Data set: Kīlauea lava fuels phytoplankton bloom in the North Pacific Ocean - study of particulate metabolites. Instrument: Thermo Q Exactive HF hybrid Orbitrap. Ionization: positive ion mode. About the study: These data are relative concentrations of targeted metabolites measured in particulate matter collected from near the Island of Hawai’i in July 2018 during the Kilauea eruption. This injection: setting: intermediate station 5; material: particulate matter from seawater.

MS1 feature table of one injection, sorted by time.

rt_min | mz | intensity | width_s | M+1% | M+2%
12.76 | 105.0451 | 1.1e5 | 15 | - | -
12.77 | 340.8155 | 4.3e4 | 273 | - | -
12.79 | 124.0414 | 9.2e4 | 7 | - | -
12.79 | 102.0424 | 3.9e4 | 5 | - | -
12.79 | 111.5380 | 3.7e4 | 8 | - | -
12.80 | 224.9714 | 4.6e4 | 215 | - | -
12.80 | 214.9832 | 3.5e4 | 57 | - | -
12.83 | 156.9907 | 9.7e4 | 6 | - | -
12.84 | 199.9881 | 3.2e5 | 10 | - | -
12.84 | 111.0920 | 2.1e5 | 1 | - | -
12.84 | 109.0764 | 7.3e4 | 1 | - | -
12.84 | 146.5187 | 5.3e4 | 1 | - | -
12.84 | 218.9747 | 4.8e4 | 2 | - | -
12.84 | 276.9334 | 3.9e4 | 5 | - | -
12.84 | 124.0413 | 7.9e4 | 4 | - | -
12.85 | 114.0174 | 3.7e4 | 8 | - | -
12.85 | 111.5221 | 3.5e4 | 5 | - | -
12.86 | 474.3135 | 1.1e5 | 3 | 24 | -
12.86 | 188.5635 | 1.0e5 | 21 | - | -
12.87 | 124.0413 | 8.0e4 | 4 | - | -
12.88 | 102.0918 | 9.5e4 | 10 | - | -
12.89 | 131.0351 | 3.7e4 | 3 | - | -
12.89 | 144.9967 | 3.3e4 | 9 | - | -
12.90 | 131.0350 | 4.0e4 | 2 | - | -
12.91 | 156.9907 | 1.0e5 | 47 | - | -
12.91 | 111.5215 | 3.4e4 | 8 | - | -
12.91 | 129.5358 | 3.3e4 | 54 | - | -
12.93 | 124.0414 | 7.6e4 | 7 | - | -
12.94 | 371.3158 | 4.9e4 | 3 | - | -
12.94 | 131.0350 | 4.4e4 | 2 | - | -
12.94 | 111.5380 | 3.4e4 | 3 | - | -
12.95 | 215.9800 | 2.4e5 | 6 | - | -
12.95 | 188.5635 | 8.8e4 | 22 | - | -
12.95 | 102.0917 | 7.7e4 | 2 | - | -
12.95 | 144.9681 | 3.4e4 | 14 | - | -
12.95 | 211.9843 | 1.5e5 | 408 | - | -
12.95 | 417.7033 | 3.4e4 | 41 | - | -
12.96 | 111.0206 | 3.5e5 | 3 | - | -
12.97 | 102.0917 | 8.4e4 | 8 | - | -
12.98 | 218.9367 | 4.9e4 | 205 | - | -
12.98 | 131.0351 | 3.3e4 | 4 | - | -
12.99 | 111.0206 | 3.6e5 | 5 | - | -
12.99 | 222.6069 | 4.6e4 | 4 | - | -
13.00 | 95.0496 | 6.5e4 | 19 | - | -
13.00 | 207.0176 | 3.9e4 | 40 | - | -
13.02 | 111.5380 | 3.3e4 | 5 | - | -
13.04 | 222.6055 | 4.7e4 | 14 | - | -
13.05 | 199.9881 | 2.8e5 | 7 | - | -
13.06 | 103.9559 | 2.4e5 | 11 | - | -
13.07 | 131.0351 | 4.2e4 | 4 | - | -
13.08 | 111.0206 | 3.3e5 | 1 | - | -
13.08 | 103.9559 | 2.2e5 | 1 | - | -
13.08 | 132.5313 | 1.3e5 | 298 | - | -
13.12 | 391.2844 | 3.2e5 | 3 | 30 | -
13.12 | 111.5222 | 4.0e4 | 12 | - | -
13.12 | 197.0202 | 4.3e4 | 30 | - | -
13.13 | 199.9881 | 2.7e5 | 5 | - | -
13.13 | 102.0917 | 8.6e4 | 3 | - | -
13.13 | 222.6075 | 3.9e4 | 6 | - | -
13.13 | 131.0350 | 5.4e4 | 4 | - | -
13.14 | 124.0414 | 8.2e4 | 5 | - | -
13.17 | 214.9426 | 3.5e5 | 379 | - | -
13.17 | 132.0353 | 4.4e4 | 72 | - | -
13.18 | 103.9559 | 2.4e5 | 7 | - | -
13.20 | 123.0406 | 6.4e5 | 2 | 13 | -
13.20 | 199.9881 | 2.8e5 | 7 | - | -
13.21 | 111.5220 | 3.3e4 | 3 | - | -
13.21 | 214.9863 | 4.9e4 | 80 | - | -
13.21 | 131.0350 | 3.8e4 | 2 | - | -
13.22 | 111.0206 | 3.5e5 | 9 | - | -
13.25 | 103.9559 | 2.3e5 | 5 | - | -
13.25 | 102.0258 | 3.5e4 | 27 | - | -
13.25 | 123.0406 | 6.4e5 | 58 | - | -
13.25 | 205.0172 | 1.9e5 | 301 | - | -
13.25 | 91.0296 | 1.4e5 | 224 | - | -
13.25 | 111.5221 | 3.4e4 | 3 | - | -
13.27 | 111.5380 | 3.7e4 | 22 | - | -
13.27 | 111.0206 | 4.0e5 | 4 | - | -
13.27 | 102.0918 | 1.0e5 | 13 | - | -
13.28 | 188.5634 | 9.0e4 | 2 | - | -
13.29 | 95.0496 | 6.4e4 | 56 | - | -
13.29 | 218.1571 | 3.4e4 | 19 | - | -
13.30 | 222.6066 | 4.8e4 | 5 | - | -
13.30 | 111.5220 | 3.5e4 | 5 | - | -
13.31 | 188.5635 | 9.3e4 | 1 | - | -
13.32 | 131.5336 | 3.2e5 | 234 | - | -
13.32 | 124.0412 | 8.3e4 | 8 | - | -
13.33 | 144.9965 | 3.5e4 | 21 | - | -
13.34 | 103.9559 | 2.3e5 | 3 | - | -
13.35 | 197.0201 | 4.3e4 | 6 | - | -
13.35 | 111.0206 | 3.5e5 | 4 | - | -
13.36 | 215.9800 | 2.4e5 | 19 | 7 | -
13.36 | 291.9333 | 4.6e4 | 222 | - | -
13.36 | 216.9397 | 2.3e5 | 396 | - | -
13.38 | 111.5222 | 3.3e4 | 2 | - | -
13.39 | 104.0373 | 5.5e4 | 361 | - | -
13.40 | 111.0206 | 3.9e5 | 8 | - | -
13.40 | 91.0296 | 1.4e5 | 31 | - | -
13.40 | 188.5635 | 9.8e4 | 14 | - | -
13.41 | 103.9559 | 2.4e5 | 3 | - | -
13.41 | 131.0351 | 4.3e4 | 7 | - | -
13.41 | 235.8689 | 6.4e4 | 250 | - | -
13.43 | 215.9800 | 2.3e5 | 24 | - | -
13.44 | 199.9881 | 2.5e5 | 5 | - | -
13.45 | 103.9559 | 2.4e5 | 9 | - | -
13.48 | 419.3157 | 5.1e4 | 8 | - | -
13.49 | 105.0451 | 1.2e5 | 53 | - | -
13.50 | 197.0201 | 4.4e4 | 3 | - | -
13.50 | 102.0917 | 9.4e4 | 22 | - | -
13.54 | 111.0206 | 3.7e5 | 2 | - | -
13.57 | 215.9833 | 7.0e4 | 148 | - | -
13.58 | 111.0206 | 3.5e5 | 5 | - | -
13.58 | 197.0200 | 3.6e4 | 5 | - | -
13.59 | 124.0413 | 8.6e4 | 6 | - | -
13.60 | 199.9881 | 2.5e5 | 17 | - | -
13.60 | 103.9559 | 2.4e5 | 2 | - | -
13.62 | 222.6065 | 4.2e4 | 3 | - | -
13.66 | 233.8718 | 1.8e5 | 339 | - | -
13.66 | 197.0202 | 3.8e4 | 6 | - | -
13.67 | 394.8276 | 4.3e4 | 175 | - | -
13.67 | 111.0206 | 3.6e5 | 2 | - | -
13.69 | 103.9559 | 2.4e5 | 6 | - | -
13.69 | 222.6064 | 4.3e4 | 3 | - | -
13.70 | 111.0206 | 3.3e5 | 1 | - | -
13.73 | 222.6075 | 3.9e4 | 7 | - | -
13.74 | 103.9559 | 2.5e5 | 5 | - | -
13.74 | 132.0557 | 3.8e4 | 190 | - | -
13.75 | 111.5223 | 4.0e4 | 22 | - | -
13.76 | 111.0206 | 3.6e5 | 4 | - | -
13.80 | 477.2933 | 1.1e5 | 3 | 34 | -
13.80 | 494.3198 | 1.0e5 | 3 | 35 | -
13.80 | 181.0145 | 8.8e4 | 418 | - | -
13.82 | 197.0202 | 3.3e4 | 10 | - | -
13.82 | 103.9559 | 2.5e5 | 3 | - | -
13.82 | 199.9881 | 2.2e5 | 16 | - | -
13.83 | 156.9907 | 8.9e4 | 93 | - | -
13.84 | 111.0205 | 4.0e5 | 1 | - | -
13.85 | 293.9304 | 4.6e4 | 163 | - | -
13.85 | 215.9800 | 2.2e5 | 80 | - | -
13.88 | 111.0206 | 3.6e5 | 2 | - | -
13.88 | 231.8748 | 1.9e5 | 367 | - | -
13.88 | 144.9678 | 4.0e4 | 31 | - | -
13.89 | 291.8304 | 1.1e5 | 259 | - | -
13.89 | 531.4083 | 8.4e4 | 3 | 30 | -
13.91 | 131.0351 | 3.9e4 | 20 | - | -
13.93 | 197.0201 | 3.4e4 | 2 | - | -
13.95 | 111.0206 | 3.5e5 | 2 | - | -
13.96 | 91.0296 | 1.3e5 | 7 | - | -
13.97 | 103.9559 | 2.5e5 | 8 | - | -
13.98 | 91.0296 | 1.4e5 | 1 | - | -
13.99 | 111.5222 | 3.5e4 | 9 | - | -
14.01 | 111.0206 | 3.4e5 | 3 | - | -
14.03 | 91.0296 | 1.5e5 | 7 | - | -
14.04 | 111.0206 | 3.4e5 | 4 | - | -
14.05 | 509.5046 | 7.9e4 | 4 | 34 | -
14.06 | 103.9559 | 2.4e5 | 5 | - | -
14.06 | 310.8626 | 3.9e4 | 101 | - | -
14.06 | 144.9962 | 3.6e4 | 14 | - | -
14.06 | 670.4682 | 3.4e4 | 3 | - | -
14.07 | 199.9881 | 2.0e5 | 49 | - | -
14.09 | 144.9691 | 4.8e4 | 4 | - | -
14.11 | 111.0206 | 3.1e5 | 6 | - | -
14.12 | 172.9564 | 2.7e5 | 72 | - | -
14.12 | 91.0296 | 1.2e5 | 2 | - | -
14.16 | 91.0296 | 1.3e5 | 3 | - | -
14.16 | 537.5359 | 5.8e4 | 17 | 46 | -
14.19 | 111.0207 | 3.1e5 | 3 | - | -
14.21 | 111.0206 | 3.4e5 | 2 | - | -
14.23 | 103.9559 | 2.5e5 | 12 | - | -
14.27 | 111.0205 | 3.2e5 | 3 | - | -
14.27 | 183.0100 | 3.7e4 | 261 | - | -
14.28 | 222.6077 | 3.8e4 | 4 | - | -
14.28 | 536.1658 | 2.9e5 | 3 | 42 | 25
14.29 | 111.0205 | 3.3e5 | 2 | - | -
14.30 | 103.9559 | 2.5e5 | 3 | - | -
14.32 | 91.0296 | 1.4e5 | 10 | - | -
14.33 | 144.9963 | 3.9e4 | 18 | - | -
14.35 | 111.0206 | 3.5e5 | 5 | - | -
14.37 | 103.9559 | 2.5e5 | 2 | - | -
14.37 | 91.0296 | 1.4e5 | 9 | - | -
14.39 | 111.0206 | 3.2e5 | 2 | - | -
14.40 | 105.0451 | 1.2e5 | 62 | - | -
14.40 | 222.6057 | 3.9e4 | 16 | - | -
14.40 | 698.4993 | 3.7e4 | 3 | 37 | -
14.41 | 103.9559 | 2.5e5 | 2 | - | -
14.43 | 559.5177 | 1.0e5 | 4 | 35 | -
14.43 | 582.5937 | 6.2e4 | 4 | 32 | -
14.43 | 222.6076 | 3.4e4 | 5 | - | -
14.44 | 547.3998 | 4.0e4 | 3 | - | -
14.45 | 107.0608 | 3.3e4 | 231 | - | -
14.46 | 111.0206 | 3.3e5 | 3 | - | -
14.52 | 565.5672 | 6.0e4 | 13 | - | -
14.52 | 293.8275 | 5.6e4 | 176 | - | -
14.52 | 123.0406 | 5.9e5 | 31 | - | -
14.54 | 91.0296 | 1.2e5 | 2 | - | -
14.55 | 124.0413 | 6.9e4 | 17 | - | -
14.56 | 407.7478 | 3.7e4 | 137 | - | -
14.58 | 111.0206 | 3.3e5 | 3 | - | -
14.59 | 106.0529 | 5.4e4 | 275 | - | -
14.59 | 111.5219 | 3.6e4 | 7 | - | -
14.59 | 222.6077 | 3.4e4 | 3 | - | -
14.61 | 124.0426 | 6.8e4 | 3 | - | -
14.62 | 91.0296 | 1.3e5 | 2 | - | -
14.62 | 92.0374 | 4.6e5 | 438 | - | -
14.63 | 111.0206 | 3.1e5 | 6 | - | -
14.63 | 91.0296 | 1.4e5 | 2 | - | -
14.63 | 520.4367 | 6.8e4 | 3 | 35 | -
14.65 | 512.5043 | 6.4e4 | 6 | - | -
14.67 | 91.0296 | 1.3e5 | 4 | - | -
14.70 | 308.7626 | 5.0e4 | 140 | - | -
14.70 | 111.5222 | 3.2e4 | 8 | - | -
14.71 | 111.0206 | 3.2e5 | 3 | - | -
14.71 | 222.6063 | 3.4e4 | 5 | - | -
14.74 | 424.6800 | 3.3e4 | 60 | - | -
14.75 | 105.0451 | 1.1e5 | 5 | - | -
14.75 | 610.1847 | 8.6e4 | 3 | 49 | 33
14.76 | 409.7448 | 3.9e4 | 82 | - | -
14.77 | 111.0206 | 2.8e5 | 7 | - | -
14.78 | 123.0406 | 5.4e5 | 109 | - | -
14.78 | 91.0296 | 1.3e5 | 2 | - | -
14.78 | 222.6069 | 3.3e4 | 11 | - | -
14.79 | 587.5491 | 9.0e4 | 5 | 41 | -
14.80 | 610.6250 | 5.3e4 | 4 | 45 | -
14.83 | 289.8334 | 8.3e4 | 245 | - | -
14.85 | 105.0451 | 1.1e5 | 2 | - | -
14.87 | 91.0296 | 1.3e5 | 2 | - | -
14.90 | 680.4807 | 2.5e5 | 3 | 48 | 10
14.90 | 91.0296 | 1.3e5 | 3 | - | -
14.90 | 95.0609 | 7.3e4 | 347 | - | -
14.91 | 708.5120 | 1.7e5 | 3 | 51 | 13
14.91 | 685.4357 | 3.8e4 | 3 | 51 | -
14.92 | 105.0451 | 1.2e5 | 10 | - | -
14.94 | 310.7597 | 3.5e4 | 127 | - | -
14.96 | 91.0296 | 1.2e5 | 2 | - | -
14.98 | 222.6064 | 3.5e4 | 6 | - | -
14.99 | 182.0271 | 3.8e4 | 19 | - | -
14.99 | 144.9677 | 3.5e4 | 25 | - | -
14.99 | 128.1072 | 3.4e4 | 5 | - | -
15.00 | 111.0206 | 2.9e5 | 9 | - | -
15.02 | 91.0296 | 1.4e5 | 2 | - | -
15.05 | 111.0206 | 2.9e5 | 24 | - | -
15.05 | 105.0451 | 1.2e5 | 3 | - | -
15.07 | 91.0296 | 1.3e5 | 6 | - | -
15.07 | 216.0964 | 6.4e4 | 35 | - | -
15.13 | 593.5984 | 2.4e5 | 5 | 43 | 9
15.13 | 105.0451 | 1.3e5 | 6 | - | -
15.13 | 349.7891 | 4.2e4 | 146 | - | -
15.16 | 684.2036 | 4.7e4 | 3 | 46 | 41
15.22 | 105.0451 | 1.1e5 | 2 | - | -
15.24 | 540.5356 | 6.8e4 | 8 | 37 | -
15.24 | 124.0436 | 4.2e4 | 6 | - | -
15.25 | 105.0451 | 1.3e5 | 6 | - | -
15.26 | 91.0296 | 1.4e5 | 6 | - | -
15.33 | 750.4075 | 5.3e4 | 4 | 44 | 38
15.34 | 91.0296 | 1.3e5 | 3 | - | -
15.36 | 105.0451 | 1.2e5 | 7 | - | -
15.40 | 102.1281 | 1.2e5 | 2 | - | -
15.44 | 91.0296 | 1.3e5 | 17 | - | -
15.48 | 111.0206 | 2.4e5 | 29 | - | -
15.50 | 183.0339 | 4.3e4 | 257 | - | -
15.54 | 105.0451 | 1.1e5 | 7 | - | -
15.59 | 144.9679 | 3.6e4 | 16 | - | -
15.61 | 133.0636 | 3.6e4 | 253 | - | -
15.66 | 105.0451 | 1.1e5 | 7 | - | -
15.67 | 714.0287 | 4.6e4 | 193 | - | -
15.68 | 215.8972 | 6.2e4 | 156 | - | -
15.68 | 713.0674 | 1.5e5 | 201 | 12 | 81
15.68 | 198.1854 | 5.1e4 | 22 | - | -
15.68 | 345.0028 | 4.9e4 | 180 | - | -
15.68 | 186.1853 | 4.8e4 | 141 | - | -
15.69 | 105.0451 | 1.1e5 | 3 | - | -
15.71 | 91.0296 | 1.3e5 | 14 | - | -
15.72 | 164.9206 | 8.2e4 | 165 | - | -
15.74 | 314.7795 | 3.9e4 | 89 | - | -
15.76 | 568.5669 | 3.7e4 | 8 | 38 | -
15.78 | 144.9690 | 3.6e4 | 2 | - | -
15.78 | 716.0258 | 8.0e4 | 209 | - | -
15.79 | 217.8943 | 6.9e4 | 138 | - | -
15.81 | 144.9963 | 3.7e4 | 46 | - | -
15.81 | 105.0451 | 1.1e5 | 3 | - | -
15.84 | 292.7850 | 3.6e4 | 98 | - | -
15.84 | 105.0451 | 1.1e5 | 3 | - | -
15.86 | 718.0228 | 9.9e4 | 205 | - | -
15.86 | 709.0734 | 7.2e4 | 203 | - | -
15.86 | 717.0615 | 6.9e4 | 193 | - | -
15.87 | 105.0451 | 1.1e5 | 5 | - | -
15.89 | 91.0296 | 1.4e5 | 80 | - | -
15.89 | 343.0058 | 5.6e4 | 200 | - | -
15.95 | 248.1700 | 3.8e4 | 229 | - | -
16.02 | 273.8558 | 4.0e4 | 125 | - | -
16.02 | 144.9678 | 3.3e4 | 25 | - | -
16.04 | 341.0088 | 3.5e4 | 170 | - | -
16.11 | 152.0567 | 5.3e4 | 231 | - | -
16.12 | 105.0452 | 1.0e5 | 8 | - | -
16.12 | 722.0169 | 4.6e4 | 193 | - | -
16.13 | 338.0503 | 4.9e4 | 174 | - | -
16.15 | 111.0206 | 3.2e5 | 37 | - | -
16.16 | 216.0964 | 4.6e4 | 73 | - | -
16.20 | 277.8501 | 3.4e4 | 141 | - | -
16.20 | 275.8530 | 5.7e4 | 133 | - | -
16.22 | 114.5587 | 2.9e5 | 242 | - | -
16.22 | 105.0451 | 1.1e5 | 12 | - | -
16.25 | 115.5574 | 5.3e4 | 159 | - | -
16.26 | 115.0591 | 4.3e4 | 44 | - | -
16.26 | 115.0603 | 3.6e4 | 35 | - | -
16.26 | 719.0586 | 3.4e4 | 153 | - | -
16.34 | 194.0098 | 9.1e4 | 205 | - | -
16.36 | 105.0451 | 8.9e4 | 1 | - | -
16.36 | 144.9965 | 3.3e4 | 18 | - | -
16.39 | 105.0451 | 9.4e4 | 26 | - | -
16.41 | 711.0704 | 1.2e5 | 203 | - | -
16.44 | 354.9321 | 5.6e4 | 197 | - | -
16.55 | 144.9680 | 3.5e4 | 24 | - | -
16.55 | 224.9885 | 3.7e4 | 211 | - | -
16.57 | 297.9359 | 5.1e4 | 75 | - | -
16.60 | 198.9652 | 8.7e4 | 181 | - | -
16.62 | 196.0069 | 6.9e4 | 208 | - | -
16.72 | 200.9622 | 6.7e4 | 168 | - | -
16.74 | 218.1572 | 3.5e4 | 129 | - | -
16.82 | 105.0451 | 8.5e4 | 53 | - | -
16.83 | 144.9963 | 3.3e4 | 22 | - | -
16.85 | 118.1229 | 4.9e4 | 95 | - | -
16.99 | 144.9678 | 3.3e4 | 16 | - | -
17.06 | 317.8196 | 3.3e4 | 81 | - | -
17.18 | 110.5220 | 6.2e4 | 14 | - | -
17.22 | 104.1074 | 2.3e5 | 117 | - | -
17.32 | 281.9583 | 4.3e4 | 82 | - | -
17.37 | 110.5219 | 3.9e4 | 3 | - | -
17.47 | 110.5220 | 4.4e4 | 7 | - | -
17.48 | 171.1492 | 6.3e5 | 140 | 8 | -
17.48 | 187.1264 | 8.4e4 | 72 | - | -
17.48 | 216.0965 | 3.5e4 | 21 | - | -
17.49 | 144.1385 | 7.2e4 | 156 | - | -
17.49 | 144.9679 | 3.5e4 | 10 | - | -
17.49 | 144.9961 | 3.4e4 | 10 | - | -
17.51 | 158.1540 | 9.3e4 | 196 | - | -
17.52 | 250.9879 | 6.5e4 | 160 | - | -
17.53 | 110.5220 | 3.5e4 | 2 | - | -
17.56 | 111.0921 | 7.9e4 | 2 | - | -
17.56 | 169.0886 | 4.1e4 | 47 | - | -
17.56 | 126.1028 | 3.9e4 | 3 | - | -
17.59 | 179.0638 | 4.5e4 | 116 | - | -
17.59 | 309.1309 | 4.1e4 | 73 | - | -
17.65 | 94.5461 | 8.9e4 | 11 | - | -
17.65 | 110.5220 | 3.9e4 | 6 | - | -
17.72 | 94.5464 | 7.9e4 | 11 | - | -
17.74 | 203.9336 | 5.9e4 | 55 | - | -
17.75 | 162.9070 | 7.5e4 | 56 | - | -
17.75 | 110.5220 | 3.6e4 | 2 | - | -
17.76 | 340.0475 | 3.9e4 | 186 | - | -
17.77 | 94.5466 | 8.0e4 | 8 | - | -
17.77 | 720.0198 | 7.5e4 | 193 | - | -
17.77 | 720.9813 | 4.7e4 | 177 | - | -
17.77 | 724.9753 | 4.6e4 | 182 | - | -
17.79 | 110.5220 | 3.7e4 | 2 | - | -
17.79 | 198.8622 | 5.0e4 | 182 | - | -
17.80 | 196.8652 | 5.1e4 | 197 | - | -
17.81 | 103.9559 | 3.2e5 | 204 | - | -
17.85 | 110.5220 | 4.2e4 | 3 | - | -
17.85 | 144.8903 | 3.9e4 | 6 | - | -
17.88 | 94.5463 | 8.4e4 | 8 | - | -
17.89 | 174.1278 | 5.4e4 | 283 | - | -
17.89 | 144.5325 | 3.2e4 | 3 | - | -
17.90 | 138.9065 | 5.4e4 | 61 | - | -
17.90 | 182.8702 | 3.8e4 | 36 | - | -
17.90 | 225.1961 | 7.1e4 | 121 | 17 | -
17.90 | 398.7129 | 4.8e4 | 48 | - | -
17.90 | 144.9678 | 3.8e4 | 12 | - | -
17.90 | 256.8208 | 3.7e4 | 158 | - | -
17.91 | 170.0965 | 2.2e5 | 141 | - | -
17.91 | 425.2875 | 1.4e5 | 86 | - | -
17.91 | 298.7874 | 6.9e4 | 72 | - | -
17.91 | 722.9783 | 4.9e4 | 183 | - | -
17.91 | 140.1434 | 4.2e4 | 72 | - | -
17.91 | 173.0785 | 3.9e4 | 77 | - | -
17.92 | 136.0216 | 1.5e5 | 34 | - | -
17.92 | 94.5463 | 9.0e4 | 6 | - | -
17.92 | 140.9036 | 3.7e4 | 36 | - | -
17.93 | 365.1361 | 6.4e4 | 31 | - | -
17.93 | 262.9263 | 5.8e4 | 38 | - | -
17.93 | 171.0998 | 3.6e4 | 37 | - | -
17.93 | 347.9612 | 3.6e4 | 157 | - | -
17.93 | 221.8997 | 2.3e5 | 56 | - | -
17.93 | 217.1047 | 6.7e4 | 85 | - | -
17.93 | 96.9223 | 5.4e4 | 87 | - | -
17.94 | 145.9792 | 1.6e5 | 385 | - | -
17.94 | 94.5472 | 5.9e4 | 3 | - | -
17.94 | 396.7157 | 5.2e4 | 33 | 27 | -
17.95 | 200.1466 | 5.5e5 | 86 | - | -
17.95 | 147.9773 | 7.3e4 | 308 | - | -
17.95 | 107.9672 | 5.7e4 | 27 | - | -
17.95 | 306.8192 | 3.7e4 | 28 | - | -
17.97 | 139.0696 | 1.7e5 | 1 | - | -
17.97 | 132.5313 | 1.5e5 | 2 | - | -
17.98 | 140.1012 | 1.5e5 | 2 | - | -
17.99 | 152.0949 | 1.3e5 | 2 | - | -
